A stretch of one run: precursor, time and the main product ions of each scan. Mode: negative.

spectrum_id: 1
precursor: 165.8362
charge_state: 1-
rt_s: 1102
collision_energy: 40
x: [61.987,76.994,89.924,92.857,122.060,122.097,165.836]
rel_int: [21,17,21,16,46,15,999]

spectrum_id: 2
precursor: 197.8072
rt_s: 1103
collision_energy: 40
x: [61.987,160.841,162.838,197.807]
rel_int: [60,376,999,531]

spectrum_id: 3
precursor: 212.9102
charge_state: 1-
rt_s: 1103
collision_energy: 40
x: [68.994,112.984,118.923,192.989,212.911]
rel_int: [42,49,999,68,284]

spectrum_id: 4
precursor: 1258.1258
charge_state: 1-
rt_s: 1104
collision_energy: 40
x: [167.107,183.102,235.170,268.169,371.295,643.547,1258.125]
rel_int: [8,26,7,9,6,6,999]

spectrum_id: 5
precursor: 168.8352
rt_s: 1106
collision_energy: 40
x: [71.927,77.069,86.064,92.994,125.059,125.096,128.994,134.865,148.984,168.835]
rel_int: [18,19,20,30,28,43,60,23,20,999]

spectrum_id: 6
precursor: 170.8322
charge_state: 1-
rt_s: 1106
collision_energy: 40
x: [61.987,62.016,92.994,104.995,120.989,124.893,127.075,142.991,170.832]
rel_int: [142,11,52,61,16,24,29,44,999]

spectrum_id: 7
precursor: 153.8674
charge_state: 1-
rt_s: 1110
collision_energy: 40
x: [78.015,113.899,118.898,153.868]
rel_int: [14,12,17,999]

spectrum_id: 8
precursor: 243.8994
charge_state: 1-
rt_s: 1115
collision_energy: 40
x: [61.987,115.919,158.975,197.906,243.900]
rel_int: [999,343,50,187,216]

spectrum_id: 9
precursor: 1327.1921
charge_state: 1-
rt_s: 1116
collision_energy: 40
x: [167.106,183.101,235.171,268.167,575.475,879.242,1327.192]
rel_int: [9,20,5,7,6,5,999]

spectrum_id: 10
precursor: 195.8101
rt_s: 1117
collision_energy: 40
x: [61.987,160.841,195.810]
rel_int: [45,999,396]

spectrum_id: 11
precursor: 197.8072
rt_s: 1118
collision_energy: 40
x: [61.987,160.841,162.838,197.807]
rel_int: [58,375,999,556]

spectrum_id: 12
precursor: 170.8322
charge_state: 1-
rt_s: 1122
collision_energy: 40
x: [61.987,92.994,104.994,120.990,127.075,142.991,170.832]
rel_int: [103,84,129,25,37,63,999]

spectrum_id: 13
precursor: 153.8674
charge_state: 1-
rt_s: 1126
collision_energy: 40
x: [55.840,63.026,83.926,89.177,105.701,127.492,153.868]
rel_int: [11,10,9,11,11,11,999]

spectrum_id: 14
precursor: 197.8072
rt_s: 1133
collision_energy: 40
x: [160.841,162.838,197.807]
rel_int: [376,999,545]

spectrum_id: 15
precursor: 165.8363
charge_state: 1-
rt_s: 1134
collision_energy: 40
x: [61.987,122.060,122.096,165.836]
rel_int: [21,44,23,999]

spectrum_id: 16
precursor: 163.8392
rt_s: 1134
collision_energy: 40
x: [89.924,99.981,163.839]
rel_int: [31,17,999]

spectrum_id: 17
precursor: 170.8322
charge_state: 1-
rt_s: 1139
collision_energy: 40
x: [61.987,80.924,87.004,92.994,104.994,120.989,127.075,142.991,170.832]
rel_int: [18,14,11,76,75,19,28,47,999]

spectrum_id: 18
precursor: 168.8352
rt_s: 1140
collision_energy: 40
x: [92.994,98.003,99.924,104.994,120.989,125.059,125.096,126.950,128.995,148.984,149.001,157.163,168.835]
rel_int: [43,13,11,13,27,15,44,14,45,38,14,12,999]

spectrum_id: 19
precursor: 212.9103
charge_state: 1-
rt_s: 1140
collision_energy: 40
x: [68.994,112.984,116.994,118.923,144.990,164.997,172.986,173.001,192.990,193.008,197.992,212.910]
rel_int: [61,55,70,999,73,56,47,59,163,54,101,287]

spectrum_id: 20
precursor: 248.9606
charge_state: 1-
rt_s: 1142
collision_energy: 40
x: [112.984,116.995,161.001,209.003,228.989]
rel_int: [999,63,42,61,118]

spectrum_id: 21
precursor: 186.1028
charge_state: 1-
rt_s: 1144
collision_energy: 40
x: [61.987,83.887,99.924,113.838,113.925,115.919,125.096,145.076,158.893,170.071,186.103]
rel_int: [49,34,162,36,41,397,41,41,39,217,999]

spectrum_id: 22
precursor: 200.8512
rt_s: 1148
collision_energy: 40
x: [99.924]
rel_int: [999]

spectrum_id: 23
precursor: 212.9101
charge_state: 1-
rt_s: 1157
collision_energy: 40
x: [68.994,118.923,192.990,212.910]
rel_int: [49,999,46,250]

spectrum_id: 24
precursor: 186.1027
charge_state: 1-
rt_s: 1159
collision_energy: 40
x: [57.974,61.987,68.914,70.066,99.924,100.925,100.945,101.923,111.893,115.919,116.920,127.889,142.897,145.076,145.132,158.892,170.072,186.103]
rel_int: [26,66,23,23,277,62,54,28,31,501,35,35,29,66,24,48,185,999]

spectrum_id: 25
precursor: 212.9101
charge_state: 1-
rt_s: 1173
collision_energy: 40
x: [68.994,112.984,118.923,192.991,212.910]
rel_int: [56,44,999,53,255]

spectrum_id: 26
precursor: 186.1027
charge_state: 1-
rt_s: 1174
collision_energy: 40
x: [61.987,99.924,100.924,100.944,115.919,116.919,127.168,127.888,142.897,145.076,158.892,170.071,186.103]
rel_int: [34,148,24,77,348,25,18,21,40,48,53,175,999]

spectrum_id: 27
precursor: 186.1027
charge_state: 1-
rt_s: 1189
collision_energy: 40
x: [92.995,99.924,100.945,115.920,116.995,125.096,142.897,145.076,158.892,159.927,170.071,186.103]
rel_int: [29,128,70,184,29,26,41,40,57,25,232,999]

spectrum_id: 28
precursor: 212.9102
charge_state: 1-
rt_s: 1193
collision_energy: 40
x: [68.994,112.984,118.923,192.990,212.910]
rel_int: [58,40,999,47,231]

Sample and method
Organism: Mus musculus
Mass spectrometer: Thermo Q Exactive Plus Orbitrap
This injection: method: negative ion mode, reversed phase C18; time: 2 weeks post-surgery; genotype: Fgf21 floxed control (wild type); treatment: sham surgery (control); material: heart; surgery: Sham
Dataset: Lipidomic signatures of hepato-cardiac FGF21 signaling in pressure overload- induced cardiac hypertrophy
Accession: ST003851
